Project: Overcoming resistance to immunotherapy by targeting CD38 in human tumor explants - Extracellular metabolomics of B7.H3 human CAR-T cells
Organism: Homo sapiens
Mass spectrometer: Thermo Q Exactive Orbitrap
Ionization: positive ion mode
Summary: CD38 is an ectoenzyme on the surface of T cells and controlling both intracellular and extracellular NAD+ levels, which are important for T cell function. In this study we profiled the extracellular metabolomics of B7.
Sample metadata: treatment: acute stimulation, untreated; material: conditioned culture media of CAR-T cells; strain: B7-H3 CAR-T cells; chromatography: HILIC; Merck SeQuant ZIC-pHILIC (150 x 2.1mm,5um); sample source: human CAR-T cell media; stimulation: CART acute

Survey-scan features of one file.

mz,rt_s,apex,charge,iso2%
128.101,293,3.4e6,-,-
120.081,294,6.2e8,1,-
353.117,294,3.4e8,-,-
176.114,294,8.4e7,-,-
103.054,294,3.1e7,1,-
118.065,294,1.8e7,1,4
160.043,294,1.0e7,-,-
131.049,294,6.2e6,1,-
391.073,294,4.8e6,1,-
175.110,296,5.9e6,-,-
166.080,296,5.5e6,-,-
86.060,298,4.4e6,-,-
141.066,306,6.3e6,-,-
86.060,306,5.5e6,-,-
294.155,307,1.1e8,1,2
276.144,307,4.0e7,1,-
171.077,307,4.6e6,-,-
302.125,309,9.3e6,1,-
146.081,309,7.2e6,1,-
83.060,309,4.1e6,-,-
140.107,309,4.0e6,1,-
158.118,311,2.8e7,1,-
148.061,312,1.1e7,1,-
210.115,314,1.5e7,1,1
86.060,314,5.5e6,1,-
215.070,314,5.0e6,1,-
209.118,314,3.4e6,-,-
309.151,315,9.8e6,-,-
314.088,315,7.6e6,-,-
313.092,315,3.6e6,-,-
112.051,315,3.6e6,-,-
159.028,316,2.4e7,1,-
310.147,316,2.0e7,1,-
141.066,316,9.4e6,1,-
193.088,316,8.1e6,1,-
293.121,316,4.2e6,1,-
137.046,317,3.5e8,1,-
86.097,317,4.8e7,-,-
202.071,317,9.5e6,1,-
138.043,317,5.3e6,1,-
171.113,317,4.9e6,-,-
295.066,317,3.9e6,1,-
173.092,319,3.7e6,-,-
175.002,320,3.8e6,-,-
86.097,321,1.2e8,-,-
132.096,323,4.5e6,-,-
86.096,325,2.1e8,-,-
268.140,325,2.3e7,-,-
209.092,325,6.0e6,1,-
133.105,327,6.7e7,-,-
86.097,330,2.4e8,-,-
133.105,330,7.3e7,-,-
132.102,333,1.1e9,-,-
87.100,333,1.3e7,-,-
134.106,333,4.5e6,1,-
133.099,333,3.8e6,-,-
139.119,335,3.0e7,-,-
92.110,335,5.3e6,-,-
173.129,336,4.5e6,-,-
134.108,336,3.9e6,-,-
86.097,339,1.4e8,-,-
118.086,344,6.1e6,-,-
204.123,345,7.3e7,1,1
335.106,345,4.7e6,1,-
120.081,345,3.9e6,-,-
83.060,345,3.5e6,-,-
76.076,345,3.4e6,-,-
130.087,347,5.3e6,1,-
119.090,350,8.0e6,-,-
86.097,353,2.7e8,-,-
132.097,354,7.0e6,-,-
132.106,356,4.9e6,-,-
132.097,359,6.7e6,-,-
150.058,359,3.3e6,-,-
235.165,360,2.7e7,1,-
118.090,360,4.3e6,1,74
134.106,360,4.3e6,1,-
86.097,361,2.9e8,1,-
118.086,362,7.8e8,-,-
132.098,362,6.7e6,-,-
119.090,366,4.4e7,1,-
92.110,366,7.0e6,-,-
118.082,366,5.7e6,-,-
83.060,366,4.5e6,-,-
104.053,367,5.7e6,-,-
118.083,367,4.0e6,-,-
87.100,368,8.0e6,-,-
174.124,370,1.0e7,1,-
155.054,370,6.5e6,1,-
133.072,370,4.9e6,-,-
139.119,371,1.5e7,-,-
146.060,371,6.9e6,-,-
133.106,375,1.1e7,-,-
188.071,376,1.8e8,1,-
205.097,376,1.6e8,1,1
146.060,376,9.8e6,1,-
159.092,376,6.2e6,1,-
144.081,376,5.5e6,1,-
118.065,376,5.2e6,-,-
104.053,377,2.6e7,-,-
150.059,382,4.2e8,1,5
104.053,382,2.7e7,1,5
151.062,382,2.3e7,1,5
138.049,382,1.3e7,-,-
102.055,382,5.2e6,1,-
133.032,383,1.1e8,1,5
156.072,383,4.1e7,-,-
112.051,383,6.7e6,-,-
134.035,383,5.9e6,1,8
83.060,383,3.8e6,-,-
171.113,386,5.4e6,-,-
102.055,386,5.3e6,-,-
118.123,387,5.4e6,1,-
83.060,389,3.6e6,1,-
90.091,391,3.4e6,1,-
112.051,393,3.9e7,1,-
244.093,393,2.1e7,1,1
487.179,393,4.8e6,1,-
170.118,394,5.4e6,1,-
204.135,401,3.3e7,1,-
212.095,406,2.2e7,-,-
312.111,406,1.3e7,1,4
104.071,406,1.1e7,-,-
130.050,406,5.7e6,-,-
227.086,407,5.2e6,1,-
152.057,407,5.2e6,1,-
294.101,407,3.6e6,1,-
104.071,411,2.3e7,-,-
148.097,414,1.7e7,1,1
194.103,414,1.2e7,1,1
176.092,414,4.5e6,1,-
104.071,416,3.1e7,1,-
130.086,418,1.1e7,1,-
335.106,419,8.9e6,1,4
72.081,421,7.6e6,-,-
186.088,422,2.2e7,1,-
118.086,423,1.7e8,-,-
124.100,423,6.0e6,-,-
280.139,425,4.2e7,1,2
262.129,425,2.2e7,1,2
239.106,425,1.0e7,1,5
88.076,427,5.1e6,1,-
130.050,428,2.3e7,1,-
230.114,429,1.8e8,1,1
228.098,429,8.8e6,1,13
139.050,429,7.9e6,1,-
261.145,429,5.0e6,1,-
77.091,429,4.8e6,-,-
229.118,429,4.7e6,-,-
190.108,429,3.6e6,1,-
170.093,430,1.7e8,1,-
124.087,430,2.2e7,1,-
118.086,431,6.2e8,1,-
72.081,431,9.9e7,1,-
119.090,431,3.6e7,1,-
124.100,431,2.5e7,-,-
122.084,431,5.2e6,-,-
182.048,431,4.7e6,1,6
72.081,434,8.5e7,1,-
120.066,435,5.0e6,-,-
278.123,436,1.0e8,1,1
260.113,436,3.4e7,1,2
70.065,436,3.1e7,-,-
116.066,438,1.0e7,-,-
116.104,438,3.5e6,-,-
116.065,439,6.5e6,-,-
245.124,439,5.3e6,-,-
70.065,441,3.2e7,1,-
117.068,441,6.0e6,-,-
116.036,441,3.6e6,-,-
116.071,443,1.7e9,1,-
117.074,443,9.7e7,1,-
122.084,443,8.7e7,-,-
70.065,443,3.7e7,1,-
203.139,444,5.8e6,1,-
116.075,445,1.2e7,1,20
75.076,445,3.6e6,-,-
116.074,446,8.1e6,-,-
158.093,448,2.7e7,-,-
118.086,448,2.3e7,-,-
116.037,448,4.2e6,-,-
123.044,450,9.6e6,-,-
189.124,452,6.1e6,1,-
122.081,453,2.5e7,1,-
145.100,453,5.5e6,-,-
247.092,454,1.1e7,1,-
263.076,456,1.1e7,1,2
245.066,456,4.0e6,-,-
182.081,457,4.6e8,1,-
136.076,457,1.2e8,1,-
165.055,457,1.1e8,1,1
123.044,457,5.0e7,1,-
119.049,457,2.8e7,1,-
147.044,457,2.5e7,1,-
118.086,457,1.7e7,-,-
229.155,457,1.2e7,1,-
118.065,457,6.7e6,1,-
121.065,457,3.8e6,1,-
170.093,458,1.0e8,1,-
192.109,458,3.8e7,-,-
